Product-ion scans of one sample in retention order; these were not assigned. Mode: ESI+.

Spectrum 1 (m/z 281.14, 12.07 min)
161.0874 | 0.03
193.1187 | 0.03
203.0017 | 0.02
207.1457 | 0.03
217.0847 | 0.06
218.9874 | 0.03
220.9474 | 0.07
223.1774 | 0.03
225.0988 | 0.03
231.0871 | 0.03
235.0828 | 0.19
235.9948 | 0.05
237.0293 | 0.04
238.0488 | 0.02
239.0248 | 0.03
245.0313 | 0.13
248.8478 | 0.02
251.0823 | 0.04
253.1454 | 0.12
262.1201 | 0.07
263.0347 | 1.00
264.0171 | 0.14

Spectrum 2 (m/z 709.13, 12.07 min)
271.9702 | 0.03
313.2628 | 0.03
444.2744 | 0.03
453.1920 | 0.04
515.4052 | 0.03
526.1176 | 0.03
530.3539 | 0.02
545.4377 | 0.03
555.2727 | 0.02
588.3117 | 0.03
596.4468 | 0.07
607.4071 | 0.02
620.7920 | 0.04
621.3336 | 0.02
637.0450 | 0.02
642.2427 | 0.05
646.3919 | 0.02
647.3427 | 0.12
648.1352 | 0.04
655.4762 | 0.03
662.2347 | 0.03
663.9947 | 0.04
664.5054 | 0.11
665.4034 | 0.19
672.3475 | 0.10
673.1677 | 0.12
675.4297 | 0.03
676.5009 | 0.03
677.2856 | 0.02
686.4897 | 0.07
689.9219 | 0.05
690.4797 | 0.54
691.2427 | 1.00
692.2266 | 0.14
699.4102 | 0.10
700.2455 | 0.04

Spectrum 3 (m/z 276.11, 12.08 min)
202.1378 | 0.03
205.1397 | 0.03
213.9299 | 0.05
215.1615 | 0.03
216.0224 | 0.08
217.1491 | 0.03
220.0497 | 0.03
230.1630 | 0.15
231.0810 | 0.07
231.9798 | 0.06
233.0401 | 0.03
234.2132 | 0.08
240.0321 | 0.06
244.0375 | 0.03
248.1140 | 0.13
254.0885 | 0.02
257.1106 | 0.04
258.0351 | 1.00
259.2207 | 0.08
261.0080 | 0.03

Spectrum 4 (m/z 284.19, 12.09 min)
222.1149 | 0.02
224.1129 | 1.00
238.0427 | 0.10
239.0287 | 0.03
240.1579 | 0.03
242.0889 | 0.03
248.1716 | 0.02
256.1117 | 0.02
266.0560 | 0.24
267.0042 | 0.11

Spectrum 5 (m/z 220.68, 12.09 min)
96.9613 | 0.02
108.8991 | 0.04
124.1159 | 0.03
126.0931 | 0.03
134.9037 | 0.03
147.1664 | 0.09
148.1456 | 0.03
149.1965 | 0.02
150.1588 | 0.03
158.1928 | 0.02
159.1924 | 0.05
160.0298 | 0.05
161.0877 | 0.14
162.0323 | 0.03
163.0528 | 0.06
164.1919 | 0.07
165.0446 | 0.05
173.0739 | 0.03
173.9503 | 0.06
175.0054 | 0.13
176.0583 | 0.10
177.0298 | 0.11
178.0252 | 0.15
178.9744 | 0.16
185.1389 | 0.04
189.0427 | 0.09
190.8807 | 0.03
192.0883 | 0.14
192.9654 | 0.35
201.9764 | 0.74
203.0148 | 1.00
203.9907 | 0.06
206.1713 | 0.02

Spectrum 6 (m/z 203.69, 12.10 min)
106.1456 | 0.02
125.9691 | 0.38
133.1062 | 0.03
137.9998 | 0.09
142.0268 | 0.02
143.0672 | 0.17
144.0534 | 0.04
145.0798 | 0.05
145.9885 | 0.04
146.9932 | 0.03
157.0039 | 0.11
158.0627 | 0.03
158.9648 | 0.05
160.0011 | 0.25
160.9588 | 0.21
162.0900 | 0.14
163.0815 | 0.03
167.0982 | 0.02
168.0194 | 0.21
173.0722 | 0.04
175.0078 | 0.29
176.0439 | 0.14
185.0140 | 0.54
185.9802 | 1.00
187.0433 | 0.05

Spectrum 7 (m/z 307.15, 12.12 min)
205.0777 | 0.03
207.1707 | 0.02
217.0423 | 0.02
235.0882 | 0.03
243.1070 | 0.08
245.1401 | 0.03
247.0474 | 0.06
261.0894 | 0.15
262.1345 | 0.06
263.0146 | 0.05
265.0680 | 0.06
271.1991 | 0.10
275.0832 | 0.03
279.1418 | 0.09
288.1876 | 0.10
289.0117 | 1.00
290.1072 | 0.10

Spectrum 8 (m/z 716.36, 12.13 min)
307.2066 | 0.03
322.1208 | 0.05
341.3839 | 0.04
342.3542 | 0.03
396.1037 | 0.03
403.9637 | 0.03
430.2617 | 0.04
483.3767 | 0.05
571.2085 | 0.03
577.5035 | 0.04
588.3546 | 0.06
595.3268 | 0.05
608.9710 | 0.04
615.1577 | 0.05
618.2379 | 0.07
644.9815 | 0.03
652.2031 | 0.05
652.8121 | 0.04
654.3628 | 0.12
655.7667 | 0.03
662.1995 | 0.12
663.0991 | 0.04
670.0641 | 0.05
671.4058 | 0.05
672.1091 | 0.23
680.1409 | 0.29
681.0001 | 0.11
684.3871 | 0.07
685.9853 | 0.04
688.0889 | 0.04
693.2447 | 0.03
697.1734 | 0.03
698.1859 | 1.00
699.0298 | 0.25
706.6378 | 0.08
707.1699 | 0.17

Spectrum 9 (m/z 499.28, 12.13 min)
152.1483 | 0.04
240.1572 | 0.04
268.8382 | 0.03
329.3649 | 0.02
368.1466 | 0.02
389.2743 | 0.02
392.3271 | 0.02
393.3344 | 0.03
395.3246 | 0.04
398.4392 | 0.02
401.0945 | 0.04
409.3881 | 0.12
410.3647 | 0.03
419.2124 | 0.03
420.3421 | 0.02
435.1342 | 0.05
437.2064 | 0.15
441.1908 | 0.03
443.2926 | 0.03
453.0917 | 0.12
454.2415 | 0.04
455.2165 | 0.50
456.3148 | 0.11
463.2570 | 0.12
464.1202 | 0.10
467.4962 | 0.03
468.2639 | 0.04
469.1417 | 0.02
471.0832 | 0.03
476.0853 | 0.02
480.2686 | 0.04
481.1437 | 1.00
482.1586 | 0.30
485.4703 | 0.03
489.8656 | 0.02
491.3180 | 0.02

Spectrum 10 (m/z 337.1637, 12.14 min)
178.0071 | 0.02
245.2003 | 0.02
259.1800 | 0.03
265.1025 | 0.03
273.0656 | 0.05
275.1031 | 0.04
276.9851 | 0.10
283.1205 | 0.03
291.1765 | 0.15
292.0074 | 0.04
293.0176 | 0.04
294.1832 | 0.03
295.1591 | 0.04
301.0471 | 0.12
305.1421 | 0.04
309.3016 | 0.08
319.0642 | 1.00
320.0837 | 0.12

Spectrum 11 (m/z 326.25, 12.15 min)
210.0654 | 0.03
227.1911 | 0.02
240.2385 | 0.02
249.1981 | 0.03
263.1258 | 0.06
264.2555 | 0.02
264.8404 | 0.02
266.1790 | 0.11
267.2880 | 0.05
268.2424 | 0.03
269.0146 | 0.03
270.2596 | 0.07
271.7440 | 0.03
280.0977 | 0.11
280.9885 | 0.12
282.3289 | 0.10
283.9686 | 0.04
289.8609 | 0.04
291.1378 | 0.08
297.9652 | 0.10
308.0765 | 1.00
309.0427 | 0.65
317.0600 | 0.03

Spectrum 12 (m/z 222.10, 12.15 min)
87.9536 | 0.06
98.0491 | 0.02
116.0308 | 0.06
129.8493 | 0.06
138.1170 | 0.05
147.1312 | 0.02
147.9754 | 0.43
160.9396 | 0.04
161.9834 | 0.09
164.1431 | 0.03
165.0369 | 0.04
165.9949 | 0.03
176.0214 | 0.12
177.1201 | 0.02
178.0426 | 0.14
178.9614 | 0.03
180.0323 | 0.12
189.7836 | 0.03
194.0769 | 0.07
202.0697 | 0.03
203.1181 | 0.11
204.0276 | 1.00
205.0122 | 0.16
207.0899 | 0.05

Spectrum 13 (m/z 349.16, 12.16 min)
243.2739 | 0.02
275.1837 | 0.04
277.2115 | 0.02
285.0945 | 0.07
286.0959 | 0.03
287.1748 | 0.05
289.1405 | 0.03
295.3087 | 0.03
302.0897 | 0.02
303.1327 | 0.13
304.0382 | 0.05
305.1902 | 0.07
306.1317 | 0.03
307.1610 | 0.04
313.1269 | 0.14
317.1880 | 0.04
330.1370 | 0.04
331.0464 | 1.00
332.0199 | 0.13
339.8708 | 0.04

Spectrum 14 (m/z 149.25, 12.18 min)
72.9548 | 0.04
74.8816 | 0.02
81.1041 | 0.09
103.0493 | 0.02
103.9807 | 0.09
104.9062 | 0.26
106.8600 | 0.37
108.0368 | 0.12
119.1173 | 0.03
121.0322 | 1.00
130.9743 | 0.59
132.0851 | 0.04

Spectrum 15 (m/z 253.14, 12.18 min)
161.0977 | 0.02
164.9443 | 0.02
175.0934 | 0.03
179.0733 | 0.02
189.0602 | 0.04
193.0109 | 0.12
195.0013 | 0.06
197.0911 | 0.05
206.9810 | 0.14
209.1575 | 0.04
211.0041 | 0.03
217.1992 | 0.16
221.0717 | 0.03
225.0783 | 0.07
234.2048 | 0.03
235.0638 | 1.00
236.0316 | 0.05

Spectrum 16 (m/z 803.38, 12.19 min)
403.2186 | 0.04
423.3148 | 0.05
449.0952 | 0.06
453.3279 | 0.03
469.8114 | 0.05
522.8513 | 0.04
563.1176 | 0.03
573.1490 | 0.03
587.2667 | 0.04
627.1310 | 0.03
633.0080 | 0.08
639.8847 | 0.03
674.9099 | 0.08
676.4862 | 0.04
696.4124 | 0.06
700.3773 | 0.05
702.9523 | 0.03
713.8488 | 0.03
715.0372 | 0.06
721.3117 | 0.05
723.1038 | 0.17
724.2416 | 0.05
731.4828 | 0.05
752.9703 | 0.09
758.8163 | 0.14
759.5598 | 0.10
762.8613 | 0.06
763.4833 | 0.06
767.3293 | 0.17
771.2562 | 0.05
775.4590 | 0.08
784.4993 | 0.10
785.1485 | 1.00
786.2050 | 0.14
794.1219 | 0.05
794.7194 | 0.05

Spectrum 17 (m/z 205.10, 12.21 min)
94.8647 | 0.10
96.8966 | 0.02
106.9574 | 0.10
108.9761 | 0.03
120.9573 | 0.03
127.0178 | 0.05
130.9025 | 0.02
134.8696 | 0.07
143.1498 | 0.03
144.9939 | 0.08
146.9554 | 0.10
149.0945 | 0.03
157.0154 | 0.04
159.0966 | 0.18
161.1646 | 0.07
162.0888 | 0.07
163.0208 | 0.26
169.0969 | 0.04
176.9898 | 0.36
187.0212 | 1.00
188.1085 | 0.05
190.1188 | 0.03

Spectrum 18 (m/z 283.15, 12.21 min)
134.0910 | 0.03
138.1794 | 0.02
152.9677 | 0.02
195.1430 | 0.02
197.0137 | 0.02
207.1198 | 0.09
219.0394 | 0.03
221.0357 | 0.03
222.9920 | 0.07
225.0995 | 0.05
226.9550 | 0.03
237.1169 | 0.26
238.0501 | 0.02
239.1862 | 0.07
241.1939 | 0.05
247.0645 | 0.13
251.1061 | 0.04
253.0435 | 0.03
254.9078 | 0.06
264.2831 | 0.06
265.1410 | 1.00
266.1450 | 0.06

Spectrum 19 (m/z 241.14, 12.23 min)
137.0892 | 0.03
147.0909 | 0.03
163.1728 | 0.03
165.0304 | 0.05
177.1413 | 0.05
181.0156 | 0.13
183.0032 | 0.04
195.2113 | 0.05
199.1551 | 0.07
204.9836 | 0.13
213.0590 | 0.08
222.9940 | 1.00
223.9390 | 0.04

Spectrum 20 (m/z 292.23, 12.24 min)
204.2320 | 0.03
205.0955 | 0.02
218.1742 | 0.02
221.9899 | 0.02
231.1019 | 0.03
232.0361 | 0.08
236.0376 | 0.03
246.1996 | 0.14
247.1003 | 0.07
247.9357 | 0.05
249.1591 | 0.02
250.0295 | 0.17
256.0782 | 0.05
260.1112 | 0.02
264.0282 | 0.08
274.0306 | 1.00
275.0458 | 0.19

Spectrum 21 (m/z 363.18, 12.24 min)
217.1745 | 0.02
229.1263 | 0.02
235.0858 | 0.02
257.1286 | 0.03
261.1474 | 0.02
281.0568 | 0.03
285.1048 | 0.03
289.2042 | 0.02
299.2436 | 0.04
301.1911 | 0.03
302.1302 | 0.03
303.2569 | 0.06
304.3531 | 0.03
309.0581 | 0.03
316.3578 | 0.03
317.2285 | 0.14
318.1587 | 0.08
319.0793 | 0.08
326.1597 | 0.02
327.0819 | 0.15
328.2728 | 0.03
331.0485 | 0.04
335.2680 | 0.02
344.1273 | 0.15
345.0827 | 1.00
346.0893 | 0.07

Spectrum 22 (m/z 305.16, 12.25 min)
111.0244 | 0.06
155.0129 | 0.92
173.0204 | 0.75
199.0945 | 0.04
217.0074 | 1.00
227.1050 | 0.04
235.1992 | 0.02
241.1293 | 0.05
242.2287 | 0.03
243.0879 | 0.04
244.9950 | 0.07
258.0858 | 0.02
259.0414 | 0.13
260.0650 | 0.05
261.1089 | 0.39
262.0519 | 0.03
263.1202 | 0.02
269.1592 | 0.07
270.1711 | 0.02
273.0612 | 0.03
277.1031 | 0.07
286.1451 | 0.11
287.0643 | 0.98
287.9680 | 0.05

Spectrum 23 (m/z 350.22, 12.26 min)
161.9864 | 0.03
163.1571 | 0.02
187.1057 | 0.03
217.1962 | 0.02
278.0880 | 0.03
285.0191 | 0.02
286.2104 | 0.04
287.1128 | 0.02
287.9476 | 0.03
289.2253 | 0.03
290.1793 | 0.04
304.0746 | 0.13
305.1028 | 0.70
306.2284 | 0.07
307.1703 | 0.06
308.2261 | 0.04
314.0818 | 0.11
314.8932 | 0.03
318.0462 | 0.04
319.2891 | 0.02
320.1355 | 0.02
322.0341 | 0.02
323.1594 | 0.04
331.6503 | 0.11
332.1526 | 1.00
333.1038 | 0.36
334.3173 | 0.02
340.9999 | 0.05
341.6818 | 0.02

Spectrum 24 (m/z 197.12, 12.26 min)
82.9438 | 0.06
94.9471 | 0.02
107.0309 | 0.04
108.9923 | 0.09
111.0128 | 0.17
124.9978 | 0.09
127.0189 | 0.06
133.0753 | 0.03
135.1493 | 0.03
136.9499 | 0.07
139.0020 | 0.09
151.0415 | 0.07
152.9639 | 0.08
154.9977 | 1.00
161.0323 | 0.06
169.0491 | 0.08
178.0448 | 0.02
178.9544 | 0.53
179.9854 | 0.03

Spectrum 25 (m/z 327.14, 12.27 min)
198.9570 | 0.05
212.9557 | 0.03
221.2432 | 0.03
225.0963 | 0.02
230.2528 | 0.03
240.1382 | 0.02
249.1051 | 0.02
254.1305 | 0.02
262.9682 | 0.03
265.0639 | 0.08
267.1881 | 0.07
270.1025 | 0.03
279.1346 | 0.02
281.0443 | 0.18
282.1073 | 0.08
283.0974 | 0.08
283.7637 | 0.02
289.3243 | 0.02
291.0276 | 0.16
296.1342 | 0.02
296.9175 | 0.02
299.1682 | 0.09
308.1214 | 0.04
309.0062 | 1.00
310.0424 | 0.17

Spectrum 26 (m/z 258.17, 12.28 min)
75.9181 | 0.23
123.0126 | 0.15
136.0630 | 0.02
137.9662 | 0.04
146.9903 | 0.08
156.1421 | 0.04
158.1244 | 0.10
165.1366 | 0.09
182.9697 | 0.04
184.1796 | 0.06
185.1908 | 0.03
186.1689 | 0.02
187.0491 | 0.06
187.9286 | 0.03
198.2019 | 0.11
200.0628 | 0.03
201.1402 | 0.03
202.1796 | 0.08
211.0701 | 0.04
211.9878 | 0.20
213.0323 | 0.18
214.1638 | 0.15
215.2477 | 0.05
216.0912 | 0.11
221.9889 | 0.05
223.0442 | 0.08
226.1423 | 0.04
228.1125 | 0.02
230.0694 | 0.24
230.9406 | 0.06
238.1053 | 0.02
240.0222 | 1.00
240.9606 | 0.33
243.1075 | 0.05
245.8513 | 0.02
249.2989 | 0.03

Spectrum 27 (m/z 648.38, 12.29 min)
239.1658 | 0.04
261.2834 | 0.03
283.1595 | 0.02
313.7863 | 0.03
327.2703 | 0.03
348.9817 | 0.06
393.1537 | 0.06
437.2248 | 0.11
481.3164 | 0.02
516.2412 | 0.03
527.5048 | 0.02
566.3737 | 0.03
569.0090 | 0.02
576.2601 | 0.02
584.3096 | 0.02
585.1733 | 0.04
586.1353 | 0.07
586.8112 | 0.04
588.1265 | 0.03
594.9387 | 0.05
599.2533 | 0.02
602.8422 | 0.02
604.3360 | 0.10
605.6119 | 0.02
606.2847 | 0.02
611.8019 | 0.04
612.6705 | 0.11
613.3375 | 0.06
616.0475 | 0.04
630.1785 | 0.83
631.2100 | 1.00
639.2148 | 0.06
640.0632 | 0.03

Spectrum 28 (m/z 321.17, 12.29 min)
180.0823 | 0.11
181.1658 | 0.10
193.1293 | 0.02
215.1593 | 0.03
217.2098 | 0.03
219.1448 | 0.03
233.1434 | 0.03
243.0589 | 0.03
257.2130 | 0.05
259.1194 | 0.04
261.1139 | 0.09
262.9337 | 0.05
275.1732 | 0.17
276.1338 | 0.05
276.9991 | 0.05
279.1130 | 0.03
285.1718 | 0.16
293.0361 | 0.09
303.0142 | 1.00
304.1642 | 0.05
311.9203 | 0.03

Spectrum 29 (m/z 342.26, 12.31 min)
123.0041 | 0.16
140.0384 | 0.28
184.9999 | 0.08
214.2337 | 0.02
238.9464 | 0.03
255.8076 | 0.03
268.0919 | 0.03
269.1529 | 0.02
276.2580 | 0.03
278.1880 | 0.03
279.0664 | 0.07
280.0243 | 0.05
280.8853 | 0.03
282.0045 | 0.08
283.1899 | 0.06
294.2027 | 0.02
296.1674 | 0.09
297.0081 | 0.14
298.0774 | 0.10
299.1152 | 0.09
300.1160 | 0.03
306.1244 | 0.07
306.8457 | 0.12
310.1458 | 0.03
312.1531 | 0.04
314.1579 | 0.03
324.1111 | 1.00
325.0509 | 0.42
333.2155 | 0.02

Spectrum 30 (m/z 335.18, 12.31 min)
211.1416 | 0.02
231.2126 | 0.02
233.0709 | 0.02
245.0944 | 0.03
255.2453 | 0.03
257.1363 | 0.02
261.0950 | 0.03
271.0730 | 0.08
273.1357 | 0.02
275.1051 | 0.06
275.9580 | 0.04
287.2585 | 0.02
289.0952 | 0.18
290.0769 | 0.05
291.1519 | 0.09
299.0899 | 0.15
303.1080 | 0.04
307.1595 | 0.03
316.2464 | 0.03
317.0226 | 1.00
318.1978 | 0.07

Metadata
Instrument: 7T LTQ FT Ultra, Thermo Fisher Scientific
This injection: method: reverse phase LC, positive ESI, FT-ICR; run type: pooled QC
Data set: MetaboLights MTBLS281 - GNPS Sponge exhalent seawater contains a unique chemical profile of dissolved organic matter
